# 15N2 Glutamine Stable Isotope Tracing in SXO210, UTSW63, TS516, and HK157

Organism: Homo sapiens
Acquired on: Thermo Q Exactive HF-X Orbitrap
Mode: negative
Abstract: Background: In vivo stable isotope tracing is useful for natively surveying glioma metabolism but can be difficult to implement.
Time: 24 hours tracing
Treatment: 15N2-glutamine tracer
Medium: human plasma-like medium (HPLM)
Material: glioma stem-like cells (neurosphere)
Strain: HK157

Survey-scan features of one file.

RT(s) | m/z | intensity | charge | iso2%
141 | 349.022 | 6.3e4 | - | -
141 | 164.035 | 5.4e4 | - | -
141 | 141.013 | 4.7e4 | - | -
141 | 124.991 | 4.5e4 | - | -
141 | 186.991 | 4.1e4 | - | -
141 | 90.010 | 4.0e4 | - | -
141 | 145.050 | 3.8e4 | - | -
141 | 229.041 | 3.6e4 | - | -
141 | 135.974 | 3.5e4 | - | -
143 | 142.004 | 4.4e4 | - | -
143 | 134.925 | 4.2e4 | - | -
143 | 184.984 | 3.9e4 | - | -
143 | 316.879 | 3.6e4 | - | -
143 | 110.024 | 3.3e4 | - | -
144 | 174.964 | 5.6e4 | - | -
144 | 71.014 | 4.4e4 | - | -
145 | 229.113 | 4.4e4 | - | -
145 | 94.005 | 4.2e4 | - | -
145 | 150.989 | 4.1e4 | - | -
145 | 165.007 | 3.8e4 | - | -
145 | 109.026 | 3.7e4 | - | -
145 | 156.907 | 3.5e4 | - | -
145 | 214.026 | 3.5e4 | - | -
146 | 161.018 | 3.4e4 | - | -
147 | 246.890 | 5.0e4 | - | -
147 | 137.918 | 3.8e4 | - | -
147 | 269.043 | 3.7e4 | - | -
148 | 132.923 | 7.5e4 | - | -
148 | 240.016 | 3.5e4 | - | -
148 | 120.020 | 3.2e4 | - | -
150 | 72.993 | 6.3e5 | - | -
150 | 139.007 | 8.2e4 | - | -
150 | 166.016 | 7.3e4 | - | -
150 | 158.989 | 7.0e4 | - | -
150 | 162.903 | 5.6e4 | - | -
150 | 188.939 | 5.5e4 | - | -
150 | 459.327 | 3.8e4 | - | -
151 | 134.007 | 3.6e5 | 1 | -
151 | 96.977 | 2.6e5 | - | -
151 | 385.110 | 1.3e5 | - | -
